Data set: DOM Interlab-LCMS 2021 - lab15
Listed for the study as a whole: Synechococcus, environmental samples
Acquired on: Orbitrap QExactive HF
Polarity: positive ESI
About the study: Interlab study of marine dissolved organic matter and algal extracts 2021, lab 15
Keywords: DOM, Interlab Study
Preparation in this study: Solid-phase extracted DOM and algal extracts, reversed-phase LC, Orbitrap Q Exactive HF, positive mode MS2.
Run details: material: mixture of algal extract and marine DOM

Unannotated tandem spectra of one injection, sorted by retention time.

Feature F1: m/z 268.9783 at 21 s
50.990   1
50.997   1
130.908   1
227.107   1
241.233   1
245.888   2
253.955   1
268.978   100

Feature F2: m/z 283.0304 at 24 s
129.077   15
148.062   14
180.041   12
268.979   100
283.031   49

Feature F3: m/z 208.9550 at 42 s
162.994   60
186.010   26
186.061   6
190.944   6
208.955   100

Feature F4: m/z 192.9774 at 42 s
148.988   1
164.983   1
164.992   1
166.998   1
174.967   2
174.976   1
182.993   1
190.989   1
192.978   100

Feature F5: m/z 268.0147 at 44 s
54.032   23
64.969   28
82.063   25
104.107   100
105.111   49
106.111   28
116.880   27
168.147   80
186.984   29
189.144   26
195.102   33
209.090   29
242.006   55
242.060   35
245.060   46
257.833   25
260.016   91

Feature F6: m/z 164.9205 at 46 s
62.982   2
121.106   1
164.921   100

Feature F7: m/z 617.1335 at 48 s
164.921   14
220.237   4
277.090   14
303.331   5
363.033   100
482.975   5
496.999   8
504.962   9

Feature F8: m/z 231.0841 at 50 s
55.006   1
59.068   1
130.050   1
149.021   2
156.964   1
175.018   1
185.096   1
198.975   4
201.034   1
203.082   1
213.124   1
214.123   1
221.051   1
231.084   100

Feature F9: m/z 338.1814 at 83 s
58.066   12
70.066   4
74.061   7
88.076   17
98.061   4
112.076   4
118.087   9
124.076   3
126.091   4
130.086   5
131.071   4
136.076   4
142.086   6
144.102   15
146.081   5
160.097   82
204.123   4
246.112   4
260.091   3
274.129   4
288.144   7
303.332   4
306.155   45
320.112   6
320.130   4
320.150   7
320.171   14
338.179   100

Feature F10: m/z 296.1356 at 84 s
117.055   1
124.076   1
166.086   1
179.027   1
220.874   1
236.049   1
236.091   1
236.128   1
250.106   1
264.086   1
264.108   1
264.123   1
278.102   1
278.122   1
278.139   1
278.176   1
296.135   100

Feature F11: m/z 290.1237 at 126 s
60.045   43
98.060   41
124.077   38
126.055   51
128.071   36
138.055   76
188.070   43
202.085   37
204.059   66
216.102   56
220.182   70
230.081   48
230.104   36
230.117   77
240.088   40
244.097   92
244.132   44
245.129   36
246.112   50
246.148   51
258.113   100
262.107   38
267.044   37
272.091   58
272.128   93
272.150   50
272.164   78
273.124   83

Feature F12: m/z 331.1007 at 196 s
84.081   1
101.137   1
107.018   1
110.061   1
111.081   1
152.071   1
166.087   1
167.071   1
194.082   1
215.107   1
229.051   1
239.106   1
241.068   2
257.081   1
267.102   1
271.079   1
271.109   1
285.037   1
285.111   1
285.126   1
287.102   2
299.102   1
303.135   1
303.341   2
313.083   2
313.119   2
313.156   1
331.100   100

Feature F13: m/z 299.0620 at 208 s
91.058   1
194.068   1
220.191   1
225.090   1
227.070   1
239.103   1
239.140   1
253.086   1
253.121   1
263.212   1
264.087   1
265.020   1
266.999   1
267.134   1
271.095   1
281.051   4
281.115   1
281.151   1
282.097   1
283.031   10
299.062   100

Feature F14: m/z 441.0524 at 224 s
211.071   2
223.108   3
226.071   3
237.087   2
241.119   2
251.103   2
253.119   3
258.097   3
265.118   2
267.134   2
271.092   2
283.129   41
285.145   22
297.144   2
299.124   4
313.140   6
314.146   2
441.052   100

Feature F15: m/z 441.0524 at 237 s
211.072   2
223.108   3
226.071   3
237.087   2
253.118   2
258.097   2
267.134   2
271.092   2
283.129   43
285.145   22
297.145   2
299.124   4
313.139   7
314.148   2
441.052   100

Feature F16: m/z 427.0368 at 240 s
212.056   3
213.087   3
223.072   2
239.103   3
241.119   3
244.082   3
253.119   2
269.113   46
271.129   19
283.130   2
285.108   3
299.124   7
300.132   3
303.332   2
427.036   100

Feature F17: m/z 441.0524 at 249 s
211.071   2
223.108   3
226.071   3
227.103   2
237.087   2
241.118   2
251.103   2
253.119   2
258.098   3
265.119   2
267.134   3
271.092   3
283.129   41
285.145   22
299.124   4
303.342   2
313.140   7
314.147   2
441.052   100

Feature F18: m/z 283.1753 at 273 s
110.072   60
136.076   31
195.113   57
195.122   31
205.098   33
209.098   30
213.091   35
220.032   63
223.076   46
223.097   29
223.109   85
223.144   42
233.128   32
237.091   80
237.126   42
239.106   34
251.104   37
251.138   58
255.065   59
255.101   77
255.138   41
265.085   29
265.120   100
265.155   44
265.164   49
265.867   30
266.138   31
268.978   63

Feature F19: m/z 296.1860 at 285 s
176.107   1
180.102   1
182.118   1
190.086   1
192.102   1
204.102   1
208.097   1
218.081   1
218.117   1
222.112   1
222.149   1
232.097   1
236.091   1
236.128   1
236.164   1
246.075   1
246.113   1
250.107   1
250.143   1
250.180   1
264.086   2
264.123   2
264.158   1
278.102   2
278.138   3
278.175   2
282.097   2
296.185   100

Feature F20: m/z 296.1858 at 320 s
162.103   40
222.149   2
264.159   4
278.150   3
278.174   3
296.185   100

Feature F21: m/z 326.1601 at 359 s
80.050   4
140.071   5
166.086   8
175.112   5
202.123   5
203.106   6
206.118   6
207.138   6
220.096   5
220.133   7
234.112   7
234.149   7
248.128   8
252.123   7
262.107   5
262.144   7
266.104   5
266.138   7
276.122   6
280.082   7
280.119   8
280.154   44
294.097   9
294.132   9
308.114   9
308.148   9
308.185   8
326.158   100

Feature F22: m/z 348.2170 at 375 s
164.071   1
176.143   2
228.102   1
242.117   1
246.111   1
256.096   2
260.127   1
270.074   1
270.111   2
274.106   2
274.142   1
288.085   2
288.121   4
288.157   1
290.175   1
302.102   1
302.137   2
316.080   1
316.116   3
316.154   2
316.189   2
320.113   1
320.148   1
330.096   1
330.132   3
330.168   2
330.205   1
348.216   100

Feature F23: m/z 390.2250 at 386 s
146.118   2
148.076   2
217.118   4
245.114   2
270.112   2
274.108   2
284.129   2
298.107   2
303.339   2
312.089   2
312.123   3
326.103   2
330.095   3
330.135   4
330.171   2
344.114   2
344.151   3
344.186   1
358.095   3
358.130   5
358.167   2
362.124   2
362.161   3
372.113   3
372.146   4
372.179   3
372.217   2
390.227   100

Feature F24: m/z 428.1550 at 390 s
84.081   46
93.070   38
130.087   39
141.055   49
168.066   38
174.091   46
180.102   52
190.086   41
209.081   40
215.107   45
286.106   41
290.101   42
303.335   75
304.118   73
318.099   59
318.133   49
322.089   41
322.128   40
332.112   39
336.107   56
350.123   78
350.160   51
378.117   66
378.154   42
396.126   68
396.155   100
410.137   42
410.216   80

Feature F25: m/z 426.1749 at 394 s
167.070   8
191.070   5
218.941   9
260.092   5
262.106   6
302.103   6
302.138   6
303.333   11
303.353   5
316.118   7
320.149   8
334.164   5
348.107   7
348.143   7
348.180   5
352.137   5
376.103   5
376.138   8
376.176   19
390.190   10
394.113   9
394.149   10
394.187   5
408.127   6
408.163   9
408.202   100
408.233   5
426.176   40

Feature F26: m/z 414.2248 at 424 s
98.061   31
209.092   4
241.118   100
269.113   40
414.226   55

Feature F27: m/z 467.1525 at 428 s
51.914   6
114.092   9
149.060   7
163.075   7
182.081   6
187.076   7
189.055   7
194.081   8
233.080   9
235.110   6
242.175   12
269.119   7
283.096   6
291.137   6
297.075   7
301.144   6
303.337   28
323.127   6
389.137   6
407.145   17
407.182   12
408.196   7
435.141   25
435.178   23
449.147   7
449.192   15
449.229   8
467.154   100

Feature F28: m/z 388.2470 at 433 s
86.097   1
112.112   1
192.175   1
215.139   1
268.096   1
282.115   1
303.340   2
326.284   1
328.117   2
342.137   1
356.085   1
356.115   1
356.153   1
356.186   1
360.143   1
370.130   1
370.164   1
388.248   100

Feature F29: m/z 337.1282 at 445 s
173.096   8
189.091   11
199.076   8
203.071   9
203.107   9
215.107   8
217.087   15
221.096   8
231.101   15
245.081   13
249.091   12
249.127   12
259.096   12
263.091   8
263.106   13
277.086   17
277.107   22
277.122   24
277.157   10
291.102   9
291.122   11
291.138   11
305.115   14
305.151   20
309.113   12
309.149   12
319.133   8
337.126   100

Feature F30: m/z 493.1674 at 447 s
99.044   5
113.060   4
138.091   5
147.081   5
151.075   7
167.070   6
203.070   5
241.086   5
251.142   5
253.085   6
267.102   6
269.081   5
303.340   8
313.107   5
325.107   5
397.126   5
401.131   7
415.141   6
419.144   5
429.126   5
429.163   5
433.162   7
443.143   6
461.152   12
461.191   12
475.164   10
475.205   8
493.170   100

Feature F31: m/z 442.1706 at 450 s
93.071   53
102.055   55
114.055   54
120.888   53
162.055   56
165.091   62
173.097   67
186.076   56
208.097   57
218.081   56
223.060   51
223.859   62
233.119   66
281.118   53
287.126   62
294.120   54
303.330   75
303.347   76
304.119   59
309.041   64
322.129   60
332.115   77
350.123   88
354.136   52
368.122   51
396.151   85
410.145   100
410.173   100

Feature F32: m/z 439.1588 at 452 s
95.050   9
125.060   8
149.060   8
197.095   7
199.076   8
219.102   7
227.070   8
241.086   7
255.101   10
271.096   9
291.137   8
303.346   15
305.117   8
319.097   7
329.102   10
333.149   8
347.163   9
351.121   9
365.172   15
379.120   11
379.152   15
379.188   7
393.131   8
407.147   21
407.182   20
421.164   10
421.235   8
439.158   100

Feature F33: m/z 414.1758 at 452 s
105.071   30
119.086   30
135.081   37
138.092   30
141.055   34
160.076   30
175.076   33
185.096   29
213.091   32
237.128   34
270.186   34
276.086   35
303.326   31
303.343   50
304.118   39
311.128   29
322.130   37
326.109   41
354.098   43
354.136   94
368.154   40
382.096   45
382.147   100
386.132   39
396.111   47
396.147   51
396.190   51
396.290   78

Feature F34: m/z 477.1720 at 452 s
121.065   5
137.060   5
175.076   5
209.096   5
219.119   5
219.132   5
221.081   5
253.086   6
255.102   5
255.137   5
269.117   5
279.102   5
281.117   6
283.096   5
293.118   5
303.342   14
307.097   5
325.107   9
371.148   5
399.115   5
417.164   5
427.150   5
431.179   5
445.119   5
445.158   12
445.196   9
459.169   9
477.178   100

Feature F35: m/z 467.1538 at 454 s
109.065   5
127.039   6
135.081   6
159.081   5
177.092   5
187.112   4
193.086   6
199.076   4
215.071   4
217.086   6
229.123   5
257.081   5
257.117   6
259.096   5
263.090   5
293.118   7
297.076   5
303.340   9
319.135   6
379.155   4
407.150   6
407.185   4
435.136   10
435.176   8
435.212   6
449.143   8
449.195   5
467.153   100

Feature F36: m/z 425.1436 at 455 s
135.081   7
165.055   7
199.075   7
217.086   11
225.091   7
227.107   8
249.091   8
259.097   9
263.107   9
269.081   7
287.127   9
291.102   7
291.137   9
293.117   7
303.328   8
305.118   13
305.154   7
319.135   9
333.114   7
337.144   8
351.123   8
365.101   9
365.140   11
365.174   9
379.156   9
393.138   8
393.167   14
425.139   100

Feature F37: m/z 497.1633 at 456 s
56.961   5
71.090   6
93.071   6
137.060   10
153.055   8
187.113   6
255.101   8
267.941   7
269.118   7
279.103   8
303.334   19
349.107   7
391.117   6
402.188   7
419.146   6
427.445   6
428.242   6
433.164   10
442.759   7
447.176   9
451.174   9
465.153   11
465.188   17
465.228   7
479.206   9
479.245   9
497.163   100

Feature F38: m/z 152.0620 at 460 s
92.050   6
109.065   2
124.022   5
124.076   5
124.084   4
152.062   100

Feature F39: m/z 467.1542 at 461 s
153.054   5
165.055   4
175.075   6
191.071   5
197.096   4
219.065   4
219.792   6
219.804   8
225.090   4
227.106   7
239.070   5
241.086   6
245.080   6
255.100   4
257.081   4
267.103   5
275.142   4
289.121   4
291.138   5
297.113   5
301.106   5
303.343   13
305.116   5
403.151   5
435.128   8
435.177   11
449.193   4
467.153   100

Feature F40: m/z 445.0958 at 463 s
223.112   3
251.107   3
253.122   3
255.102   3
279.101   3
293.117   4
297.059   4
297.112   4
301.054   6
303.330   4
307.096   3
307.132   3
311.127   3
321.111   3
325.107   4
339.123   4
353.101   4
367.118   4
367.153   4
381.134   4
385.130   6
385.167   3
399.145   4
413.125   4
413.169   5
427.140   3
427.177   5
445.095   100

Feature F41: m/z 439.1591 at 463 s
165.091   9
175.075   11
215.107   6
218.168   21
227.106   8
249.126   6
255.101   8
257.080   6
265.086   7
265.123   7
281.118   6
291.102   8
301.106   11
303.122   7
303.335   31
305.118   8
307.134   6
319.097   11
319.133   7
323.126   8
333.075   6
351.122   9
365.137   8
379.154   9
393.172   7
407.180   8
421.165   10
439.157   100

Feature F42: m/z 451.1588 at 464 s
191.071   5
205.086   4
217.874   15
225.091   5
231.102   4
237.092   4
243.101   4
255.101   4
259.097   5
261.112   5
267.101   5
269.117   4
271.096   4
285.112   5
299.091   5
299.127   4
303.339   20
313.107   7
341.101   5
373.126   4
391.150   8
391.185   5
419.148   7
419.181   11
419.215   4
433.155   6
433.197   6
451.158   100

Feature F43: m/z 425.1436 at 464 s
95.050   7
161.096   7
173.096   7
187.075   7
189.091   8
205.086   8
235.112   7
259.097   7
303.327   8
303.348   10
305.117   10
319.097   9
319.134   9
333.114   9
333.149   7
337.107   11
337.144   7
347.129   7
351.123   8
351.160   7
365.102   9
365.138   11
365.173   7
379.117   7
393.168   13
407.149   11
407.184   12
425.140   100

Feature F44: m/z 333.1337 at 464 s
171.081   7
173.096   8
185.096   10
199.076   11
199.112   10
201.091   9
213.091   20
217.086   10
227.070   9
227.107   17
229.086   7
231.102   12
241.086   13
241.123   8
245.081   11
245.117   13
255.101   14
255.138   7
259.096   12
259.133   11
273.076   14
273.112   26
273.148   8
287.092   9
287.127   15
301.107   14
315.121   12
333.129   100

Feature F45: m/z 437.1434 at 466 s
133.065   4
159.081   4
163.075   4
175.075   5
185.096   5
215.107   5
218.744   6
235.111   4
253.122   4
257.117   6
271.097   7
279.139   5
285.111   4
299.127   6
303.324   5
303.345   12
313.107   4
327.122   5
331.116   5
345.095   4
345.112   4
377.122   5
387.145   4
405.130   8
405.164   7
419.134   5
419.217   5
437.142   100

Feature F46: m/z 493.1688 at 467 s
95.050   7
97.029   4
109.029   4
109.065   5
137.060   6
139.039   4
143.813   4
167.071   4
177.055   4
177.091   5
201.092   5
211.076   5
219.065   5
223.112   6
224.765   4
267.101   6
279.101   5
295.097   5
303.335   10
309.112   5
397.166   4
415.143   7
433.157   5
461.151   13
461.192   12
475.161   8
475.201   6
493.170   100

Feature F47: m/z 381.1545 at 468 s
199.075   11
215.070   12
217.086   11
219.804   11
229.086   14
243.102   12
261.091   11
261.127   10
265.122   13
275.092   13
275.107   13
279.102   12
279.138   14
281.201   15
289.107   11
293.117   16
303.138   10
303.344   13
307.097   10
307.133   11
321.112   32
321.133   12
321.151   17
335.128   15
349.106   12
349.142   21
353.138   14
381.152   100

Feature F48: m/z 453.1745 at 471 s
81.071   6
109.066   8
185.096   6
201.091   14
213.127   6
227.106   8
229.085   6
255.101   7
257.081   7
263.091   6
267.101   6
271.133   7
283.097   7
301.144   7
303.346   16
305.117   6
333.114   9
333.132   6
357.135   6
393.133   12
393.169   12
407.147   9
409.736   6
421.161   17
435.040   6
435.127   6
435.168   6
453.174   100

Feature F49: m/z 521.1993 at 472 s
119.086   7
127.040   6
147.081   6
153.055   9
161.096   7
175.076   6
179.070   7
187.076   6
217.086   6
223.112   7
245.118   7
249.091   6
251.107   6
269.118   6
303.338   11
339.123   6
352.154   5
401.126   7
429.123   9
461.149   8
461.191   7
471.128   8
489.141   13
489.183   10
503.157   9
503.196   9
503.237   7
521.202   100

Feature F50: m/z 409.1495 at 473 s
189.091   4
215.070   4
215.106   5
227.106   4
229.086   5
243.101   8
249.127   4
251.106   4
253.086   5
257.080   6
271.096   6
275.091   5
287.127   5
289.106   6
289.122   5
299.091   5
303.122   6
303.344   9
317.102   6
321.112   4
331.116   6
349.106   5
349.127   7
349.145   5
359.112   7
377.124   8
381.132   4
409.146   100

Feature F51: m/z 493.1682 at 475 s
83.050   4
125.060   4
135.080   4
153.055   4
155.070   4
175.075   4
177.055   5
223.077   4
229.086   5
251.107   4
255.101   4
271.134   4
277.123   4
285.111   4
295.132   4
303.328   4
303.348   6
309.077   4
309.113   5
341.139   4
355.118   5
419.182   4
433.154   4
461.149   9
461.192   7
461.230   4
475.165   4
493.170   100
